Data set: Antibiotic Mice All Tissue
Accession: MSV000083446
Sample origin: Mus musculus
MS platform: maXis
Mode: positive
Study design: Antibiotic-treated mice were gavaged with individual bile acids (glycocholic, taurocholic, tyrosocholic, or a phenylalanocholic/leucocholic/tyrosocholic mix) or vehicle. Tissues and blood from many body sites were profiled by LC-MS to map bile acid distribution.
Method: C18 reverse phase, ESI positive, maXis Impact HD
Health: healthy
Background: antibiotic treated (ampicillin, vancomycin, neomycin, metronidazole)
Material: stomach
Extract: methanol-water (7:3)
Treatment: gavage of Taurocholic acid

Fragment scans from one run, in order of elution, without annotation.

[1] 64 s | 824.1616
# mz|Relative intensity
132.1014|5
157.1345|5
203.1380|29
621.9296|3
622.0315|100
623.0353|13

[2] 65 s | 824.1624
# mz|Relative intensity
132.0992|17
157.1369|4
203.1381|34
204.1462|3
622.0324|100
623.0305|14

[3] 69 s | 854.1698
# mz|Relative intensity
187.1418|8
215.1368|12
216.1349|3
230.0822|3
232.9834|3
233.1492|100
234.1513|13
243.1364|4
286.1395|4
622.0330|25
623.0228|4

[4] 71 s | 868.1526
# mz|Relative intensity
132.1017|4
150.0569|6
166.0795|4
183.0861|4
187.1063|10
201.1223|10
229.1207|13
246.1604|6
247.1268|52
248.1330|6
249.1244|7
621.9626|16
622.0246|100
623.0352|13
624.0321|5

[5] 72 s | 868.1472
# mz|Relative intensity
132.0981|5
201.1240|7
229.1175|15
247.1279|42
621.9243|5
622.0280|100
623.0247|18

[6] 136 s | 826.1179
# mz|Relative intensity
132.0781|2
146.0607|5
188.0690|58
189.0726|9
205.0965|29
206.0931|4
621.9247|5
622.0270|100
623.0400|19

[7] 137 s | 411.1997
# mz|Relative intensity
84.0472|6
86.0979|4
113.0710|6
120.0796|4
129.1039|12
136.0745|12
138.0899|3
144.0755|5
146.0577|9
151.9905|3
155.0849|5
169.0591|4
182.0753|5
185.0884|3
187.1081|5
188.0703|100
189.0714|19
205.0966|19
222.1313|3
260.1514|3
266.1213|3
276.1257|4
297.1490|3
325.1363|5
349.1830|5
370.1898|4
395.2197|4
411.2043|5

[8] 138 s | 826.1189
# mz|Relative intensity
146.0584|3
188.0707|75
189.0722|6
205.0970|28
206.0967|5
622.0314|100
623.0352|14

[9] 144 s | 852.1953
# mz|Relative intensity
116.0673|5
132.0974|6
213.1619|2
229.1547|32
230.1595|7
231.1712|100
232.1716|15
621.9250|2
622.0276|41
623.0579|3
624.0324|2

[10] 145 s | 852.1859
# mz|Relative intensity
86.0936|3
116.0673|8
132.0986|5
185.1651|3
213.1616|2
229.1518|33
230.1571|10
231.1682|100
232.1684|14
233.1706|4
622.0226|47
622.9803|2
623.0334|3

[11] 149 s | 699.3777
# mz|Relative intensity
96.0462|8
103.0820|6
133.0611|10
141.0638|6
198.0899|6
198.1237|6
217.1571|7
226.1194|7
286.1674|6
299.1724|6
299.2139|10
310.1356|7
321.1563|5
331.1043|6
350.0760|8
354.1659|11
371.2030|65
372.2250|13
385.1158|6
395.1962|8
459.2141|6
555.3452|6
563.2148|6
585.3222|9
682.3177|6
682.3543|8
697.2836|6
699.3768|100

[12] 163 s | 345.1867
# mz|Relative intensity
86.0952|20
110.0709|100
111.0727|14
112.0864|15
120.0798|39
129.1015|22
136.0745|17
140.0797|13
155.0831|11
156.0774|14
157.1092|23
169.1302|29
185.0901|11
187.1116|12
197.1288|11
201.1235|10
211.1503|36
215.1368|33
221.1060|12
227.1071|13
228.1418|11
228.1795|87
235.1162|13
256.1760|32
299.2205|41
300.2238|13
327.2128|31
328.2242|10

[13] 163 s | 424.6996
# mz|Relative intensity
103.0537|4
110.0693|5
120.0803|100
121.0839|10
129.0649|4
129.1016|25
136.0742|17
140.0811|5
147.0750|4
147.1163|4
158.0937|4
169.0964|4
175.1192|10
191.1175|15
192.1186|4
212.1367|5
217.0806|4
219.1114|11
226.1613|4
230.1395|5
240.1293|4
255.1442|27
256.1410|8
272.1730|5
288.0811|8
343.2083|17
344.2070|6
359.1186|4

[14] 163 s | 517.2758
# mz|Relative intensity
110.0693|44
129.1026|15
130.0527|15
136.0783|10
147.0738|11
157.1366|10
169.0932|9
185.1315|14
187.0678|9
187.1098|15
187.1431|12
189.0900|9
195.0786|10
215.1368|100
216.0975|14
216.1372|14
217.0917|9
230.1178|13
239.1475|9
241.0844|12
242.1461|10
243.1322|18
258.1096|9
260.1580|13
268.1652|10
314.1356|10
355.1986|14
369.1485|9

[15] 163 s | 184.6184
# mz|Relative intensity
83.0603|10
84.0566|5
93.0446|12
110.0721|100
111.0736|10
132.9426|4
178.1342|5

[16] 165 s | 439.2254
# mz|Relative intensity
110.0723|48
113.0722|15
129.1024|20
136.0748|16
143.1165|46
156.0791|12
169.0956|12
169.1334|15
171.1106|35
193.0970|14
197.1314|12
199.1048|27
201.1224|16
207.1116|20
215.1392|100
216.1377|12
221.1027|28
227.1024|26
239.1107|22
267.1061|34
334.1919|11
352.1986|14
354.1656|13
356.1444|42
378.1433|19
396.1558|16
397.1547|11
424.1430|26

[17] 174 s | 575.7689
# mz|Relative intensity
110.0709|14
116.0686|12
129.0994|20
136.0775|22
172.1178|8
187.1068|100
188.1090|12
203.1045|9
213.0836|10
213.1243|32
214.1297|8
215.1029|13
215.1332|10
223.1069|12
239.1066|8
242.1847|9
251.1008|13
256.1216|8
284.1280|8
288.1228|9
289.1487|8
296.1311|8
296.1902|12
310.1774|8
332.1423|14
433.1912|18
472.2236|7
573.2794|9

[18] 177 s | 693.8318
# mz|Relative intensity
110.0733|14
156.0770|100
157.0722|7
157.0898|7
171.1130|7
181.1069|7
196.0886|7
245.0876|7
255.1203|13
255.1443|23
259.1059|7
268.1353|7
278.1269|7
296.1366|22
313.1746|7
348.0635|8
405.2014|20
423.2314|19
424.2557|13
433.1968|28
439.1186|7
509.2401|8
554.2975|7
648.8126|8
690.3406|7
692.2135|8
692.2983|10
693.8297|14

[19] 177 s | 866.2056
# mz|Relative intensity
86.0958|15
132.1007|4
199.1832|2
245.1845|100
246.1869|16
622.0292|15
623.0350|4

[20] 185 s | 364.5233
# mz|Relative intensity
84.0803|34
103.0519|10
110.0704|75
111.0753|10
120.0786|55
129.0802|11
129.1008|75
130.0861|29
136.0766|45
150.0579|16
156.0778|100
171.1114|23
173.1296|10
175.1100|25
176.1078|12
212.1437|15
215.1398|10
217.1178|25
226.1158|14
227.1116|18
230.1458|12
235.1195|55
236.1161|11
237.1209|21
247.1028|11
253.1315|51
266.1170|11
284.1250|12

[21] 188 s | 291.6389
# mz|Relative intensity
84.0436|14
103.0522|7
104.0525|10
107.0488|5
110.0710|11
112.0867|33
115.0847|12
120.0801|100
121.0820|5
129.1048|4
138.0634|5
166.0862|5
181.1016|21
185.1044|10
192.0672|4
208.1137|7
209.0928|8
210.0837|5
226.1115|5
227.1034|12
234.0804|7
240.1452|37
243.1229|6
251.1173|9
268.1411|42
269.1258|40
270.1340|5
286.1525|7

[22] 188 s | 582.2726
# mz|Relative intensity
86.0982|4
102.0534|6
129.0625|4
129.1012|9
131.0831|4
136.0742|5
147.0782|9
169.0945|7
183.1484|6
201.1209|23
203.1052|5
211.1444|6
215.1379|5
216.1348|4
226.1149|6
227.1033|5
229.1106|5
231.0955|5
246.1459|4
247.1234|5
251.1169|4
269.1226|9
297.1220|5
328.2217|8
373.1694|5
435.2059|10
450.2458|5
582.2697|100

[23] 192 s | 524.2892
# mz|Relative intensity
86.0959|7
110.0694|28
120.0851|10
129.1019|65
136.0781|21
159.0888|7
186.1276|100
187.1205|13
187.1361|12
197.1213|13
201.1193|7
203.1064|7
211.1326|7
235.0998|9
235.1488|15
247.1193|7
247.1465|11
251.1005|8
272.1491|7
275.1344|8
281.1497|7
303.1428|30
304.1306|7
378.2002|7
378.2344|11
419.2769|8
440.2188|8
447.2688|12

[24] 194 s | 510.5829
# mz|Relative intensity
110.0705|48
120.0790|17
129.0653|17
129.1001|45
130.0923|13
136.0744|100
141.1021|15
156.0748|24
171.1102|16
173.0925|22
175.1218|61
183.1434|25
212.0948|16
213.1259|13
227.1009|24
229.1528|26
240.1290|14
252.1108|24
266.1229|15
283.1342|16
285.1573|14
304.1597|21
312.1587|14
379.1971|13
417.2401|24
488.2831|32
489.2870|14
508.2731|33

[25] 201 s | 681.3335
# mz|Relative intensity
101.0731|12
136.0751|27
143.1186|10
147.0783|8
183.1496|21
185.1658|11
203.0986|10
204.0828|8
205.0948|7
211.1443|21
212.1334|9
213.1616|9
214.1212|9
227.1082|7
228.1412|7
247.1276|8
251.1008|20
279.0972|44
280.1046|8
300.1925|38
326.1648|8
343.2070|10
344.1801|100
345.1838|29
414.2319|11
542.2903|14
594.3647|7
681.3384|20

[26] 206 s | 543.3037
# mz|Relative intensity
86.0925|12
102.0508|10
110.0689|13
120.0824|15
129.1035|26
136.0720|18
147.1074|10
155.0846|13
156.0756|11
171.1124|12
181.0987|10
183.1525|10
187.0733|10
187.1413|15
201.1252|15
202.0840|62
213.0997|14
213.1645|10
215.1417|10
226.1131|12
228.1402|10
229.1528|100
230.1552|18
244.1316|10
245.1088|10
279.1667|21
295.1649|10
458.2354|10

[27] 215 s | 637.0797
# mz|Relative intensity
86.0874|7
129.1006|13
136.0542|9
136.0758|51
147.0776|8
159.0872|10
185.1641|100
186.1318|9
186.1687|13
187.1137|9
201.1215|17
213.1232|9
213.1576|46
217.1066|8
226.1216|8
226.1573|7
239.1001|41
240.1064|10
244.1281|10
245.0755|9
247.1069|8
258.1069|10
357.2084|9
410.2402|7
551.2949|8
635.3351|8
635.3672|7
637.0741|7

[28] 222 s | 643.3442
# mz|Relative intensity
84.0468|23
129.0988|58
136.0738|100
148.0615|20
173.1216|26
185.1642|33
186.1226|49
187.0731|36
187.1075|29
203.1027|26
207.1105|63
213.1239|18
214.1623|21
215.1333|26
226.1176|32
229.1525|20
235.1085|59
244.0905|20
245.1303|33
247.1136|21
265.1196|19
342.2402|31
353.1730|21
364.1473|22
383.1473|23
569.2629|36
640.4053|29
641.4084|33

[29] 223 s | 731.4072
# mz|Relative intensity
86.0940|7
120.0813|9
129.1017|28
136.0713|7
147.0740|13
159.0920|6
169.1362|7
199.1090|7
199.1803|9
213.1228|6
217.1357|11
226.1203|16
244.0875|13
244.1291|7
245.1316|13
261.1179|43
359.1730|25
360.1588|12
378.1753|8
408.1867|7
487.2264|8
488.2178|11
489.2274|7
505.2414|100
506.2406|23
507.2443|10
569.2446|6
731.4141|6

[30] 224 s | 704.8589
# mz|Relative intensity
102.0534|23
129.1036|49
132.1041|14
136.0708|12
173.0962|15
173.1284|12
183.1550|20
185.1627|44
187.0724|15
201.0859|100
201.1194|12
202.0995|13
204.0920|13
213.1644|36
214.1631|19
217.1233|13
219.0948|56
244.1279|13
258.1071|15
283.1733|15
290.1274|13
341.2044|13
347.1375|15
368.1873|18
376.1436|13
471.2560|22
692.3577|13
702.3550|12

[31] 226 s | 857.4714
# mz|Relative intensity
138.0574|6
147.0741|7
169.1256|5
185.0952|5
199.1330|5
204.0841|6
217.1233|6
242.1281|5
244.1321|7
261.1282|9
267.1529|5
360.1880|7
366.1297|5
409.0996|5
419.2654|5
447.1704|5
465.1799|6
471.2789|6
487.2367|5
572.2962|5
653.3580|7
654.3784|5
671.3751|17
673.3699|6
702.3324|6
805.0396|5
855.4859|6
857.4805|100

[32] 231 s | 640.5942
# mz|Relative intensity
102.0579|10
129.1019|30
136.0772|49
143.1204|8
171.1519|8
173.0938|8
175.1210|12
185.1658|100
186.1236|8
186.1689|11
187.1144|8
201.0847|9
201.1327|8
213.1281|12
213.1628|53
214.1672|8
215.1437|10
240.1044|8
253.1259|17
263.1424|8
298.1406|8
300.1613|8
331.0859|37
417.2550|18
488.2984|35
493.1400|18
494.1457|10
617.3286|9

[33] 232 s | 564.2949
# mz|Relative intensity
84.0452|25
84.0787|15
86.0985|22
102.0566|26
110.0713|57
120.0862|31
129.0660|12
129.1042|63
136.0747|61
159.0954|17
181.1058|12
185.1713|27
187.1114|22
197.1312|22
201.1207|26
205.0963|22
211.1227|14
213.1642|16
217.1409|18
221.1332|15
231.1259|17
235.1273|15
235.1529|18
240.1463|20
242.1509|13
253.0999|15
302.1559|100
303.1616|14

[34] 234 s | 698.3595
# mz|Relative intensity
86.0983|13
110.0755|10
120.0834|22
129.1059|25
130.0554|10
136.0779|100
147.0813|12
148.0694|11
159.0920|19
185.1682|18
187.0827|10
187.1093|13
201.0916|10
201.1252|11
203.1068|13
207.1167|56
213.1660|18
215.1424|21
230.1219|11
235.1157|63
235.1503|10
265.1263|17
286.1891|11
293.1212|26
364.1623|10
398.1879|13
399.1786|15
527.2225|18

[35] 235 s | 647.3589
# mz|Relative intensity
86.0997|10
101.0744|11
102.0568|8
120.0845|9
129.1063|32
132.1067|11
136.0791|21
143.1218|8
185.1690|43
195.0933|8
200.1414|9
201.1270|19
213.1306|13
213.1685|15
218.1268|8
241.1227|25
272.1322|15
304.1678|12
369.1902|57
370.1922|8
389.2284|8
390.2138|8
407.2389|18
408.2373|9
488.3012|15
516.2635|26
644.0321|23
647.3599|100

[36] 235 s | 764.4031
# mz|Relative intensity
129.1024|5
136.0761|13
147.0763|3
159.0963|7
171.1502|5
199.1455|13
233.1280|3
245.1296|3
256.1445|21
257.1490|5
261.1243|5
284.1416|43
285.1447|7
289.1357|3
302.1479|3
306.1490|12
307.1545|3
362.2151|4
385.1935|10
388.1855|4
403.2011|100
404.2040|24
405.2041|5
447.2033|5
459.2699|4
566.2689|23
567.2691|7
764.4012|9

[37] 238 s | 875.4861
# mz|Relative intensity
86.0962|5
159.0892|7
169.0981|9
171.1454|4
173.0954|7
195.1013|6
204.0870|7
213.1300|6
213.1624|6
215.1379|100
216.1426|19
258.1425|5
270.1407|4
284.1581|5
286.1512|5
286.1767|14
287.1842|4
445.2266|6
471.2585|4
506.2634|4
547.2560|4
664.3576|5
710.2997|4
790.3618|6
872.4788|8
873.4355|5
873.5013|6
875.4982|9

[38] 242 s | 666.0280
# mz|Relative intensity
129.1025|34
136.0752|20
159.0925|12
166.0591|18
185.1639|8
186.1252|11
209.1431|15
213.1195|7
215.1388|9
220.1056|24
226.1172|11
232.1272|12
237.1325|70
238.1361|10
302.1487|100
303.1491|25
350.2188|18
351.2189|7
372.2016|10
417.2401|16
418.2495|8
465.2102|38
466.2205|16
471.2670|8
603.3208|22
604.3247|9
622.0306|15
663.3488|10

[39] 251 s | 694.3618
# mz|Relative intensity
120.0790|15
155.0799|12
159.1140|100
169.0626|8
187.1065|39
213.0875|16
214.1227|10
215.1429|15
217.0876|10
217.1167|35
226.1570|8
231.1036|13
231.1740|8
237.1337|8
244.1314|8
272.1119|9
300.1195|10
301.1476|12
302.1024|8
316.1374|8
332.1899|10
349.2065|9
358.2017|11
386.1828|8
400.2056|8
542.2947|8
614.2917|8
615.0515|8

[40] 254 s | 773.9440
# mz|Relative intensity
126.0208|3
337.2507|3
355.2610|3
462.2640|21
463.2679|6
480.2756|100
481.2786|31
482.2782|8
483.2773|2
498.2859|23
499.2901|7
500.2888|2
516.2959|10
517.2998|3

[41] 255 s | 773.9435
# mz|Relative intensity
126.0216|5
337.2508|3
355.2614|3
462.2657|23
463.2697|7
464.2666|2
480.2763|100
481.2803|29
482.2783|8
498.2866|22
499.2889|7
500.2876|2
516.2972|7
517.3021|2

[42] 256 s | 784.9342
# mz|Relative intensity
126.0225|4
129.1039|3
337.2489|6
338.2624|2
462.1862|2
462.2632|19
463.2709|7
464.2601|3
480.1820|2
480.2755|100
481.2835|38
482.2802|11
483.2912|3
498.2875|33
499.2914|10
500.2867|3
502.2701|4
516.2986|13
517.2982|5
520.2653|6
521.2816|3
533.3223|6
538.2802|60
539.2859|21
540.2811|6

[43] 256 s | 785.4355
# mz|Relative intensity
126.0199|2
337.2536|3
355.2576|4
450.2536|2
462.2671|23
463.2657|8
480.2765|100
481.2759|38
482.2811|9
498.2882|25
499.2903|7
500.2954|3
502.2636|5
516.2948|12
517.2970|7
520.2599|5
521.2590|2
533.3184|3
538.2011|3
538.2795|64
539.2850|24
540.2765|8
541.2777|3

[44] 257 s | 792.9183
# mz|Relative intensity
86.0933|3
126.0229|11
147.1188|3
213.0834|3
300.0674|3
337.2521|6
355.2809|4
445.1739|3
452.2246|4
462.1793|3
462.2697|27
463.2750|5
464.2842|4
480.2742|100
481.2790|31
482.2739|12
498.2799|22
498.3163|5
499.2809|7
500.2035|3
500.2859|3
520.2656|5
533.3281|5
538.2805|24
539.1753|3
539.2905|5
601.3032|3
790.3661|3

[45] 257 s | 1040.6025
# mz|Relative intensity
126.0221|5
204.0875|5
430.2071|14
462.2584|8
463.2664|8
464.2639|7
480.2783|100
481.2777|40
482.2776|17
498.2390|5
498.2854|30
499.2937|19
500.3040|5
516.2983|40
517.3033|13
532.2939|5
533.2995|8
538.2798|49
539.2202|4
539.2852|19
540.2744|9
619.2898|5
792.8978|4
1031.5922|92
1032.5939|71
1033.5862|26
1034.5837|10
1036.6124|4

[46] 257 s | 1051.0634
# mz|Relative intensity
214.1517|4
462.2716|20
463.2575|4
480.2762|100
481.2771|49
482.2845|11
498.2859|46
499.2915|8
514.2952|5
516.2947|39
517.2996|20
518.3002|7
532.2937|7
533.3171|15
534.3192|4
538.2156|6
538.2793|76
539.2891|21
540.2750|9
792.9283|5
848.2833|5
879.3496|6
1031.4739|4
1031.5878|30
1032.4939|7
1032.5947|44
1033.6040|11
1048.3878|4

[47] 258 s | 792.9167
# mz|Relative intensity
126.0205|11
151.0387|4
217.1288|3
225.1630|4
327.1950|3
337.2518|9
355.2626|8
373.2727|4
426.1829|3
450.2719|4
462.2143|3
462.2636|40
463.2590|6
464.2843|3
480.2777|100
481.1461|3
481.1964|4
481.2754|34
482.2238|5
482.2710|16
498.2875|29
499.2806|10
500.2066|4
516.2899|8
520.2715|5
538.2834|21
539.2863|12
704.0820|3

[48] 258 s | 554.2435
# mz|Relative intensity
84.0790|7
126.0225|17
126.0541|5
128.0146|4
139.0992|4
147.1138|11
147.9949|4
161.1296|8
185.1322|5
187.1375|5
199.1478|9
225.0434|4
225.1173|4
245.1189|5
319.2419|8
337.2505|7
355.2534|9
426.2096|7
462.2638|14
472.2387|4
480.2749|4
518.2259|12
519.2218|7
536.1997|12
536.2332|22
537.2365|10
538.2337|16
554.2429|100

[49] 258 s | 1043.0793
# mz|Relative intensity
337.2633|6
462.2633|29
465.2688|4
480.2764|100
481.2769|38
482.2749|25
483.2887|5
498.2845|58
499.2841|11
502.2595|4
516.2958|22
517.3032|14
518.3047|4
532.2974|5
534.2975|4
534.3475|4
538.2780|55
539.2806|29
540.2952|6
541.2725|5
667.1476|4
869.8194|4
893.2396|4
1031.5867|96
1032.5864|49
1033.5927|28
1034.5803|11
1035.5901|4

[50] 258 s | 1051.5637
# mz|Relative intensity
144.0703|6
246.0832|6
462.2587|14
480.2068|6
480.2773|100
481.2731|37
482.2719|16
496.2767|5
498.2841|53
499.2772|9
514.2905|6
515.2827|6
516.2947|34
517.3026|11
518.2970|6
532.2919|11
533.2908|8
533.3287|13
535.3177|9
536.2552|8
538.2801|79
539.2847|32
540.2665|6
1031.5970|36
1032.5957|25
1033.3931|6
1033.5833|13
1034.6016|8

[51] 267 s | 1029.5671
# mz|Relative intensity
126.0202|12
126.0523|6
183.1507|6
213.1559|4
226.1231|6
282.1766|5
336.2420|4
339.1984|5
373.1889|4
461.2557|5
462.2628|11
478.2598|16
479.2665|7
480.2781|26
481.2774|8
482.2768|9
483.2586|4
496.2683|100
497.2139|5
497.2762|28
498.2861|22
499.2843|13
500.2701|5
515.3106|5
520.2640|8
521.2847|5
854.7583|4
905.1353|7
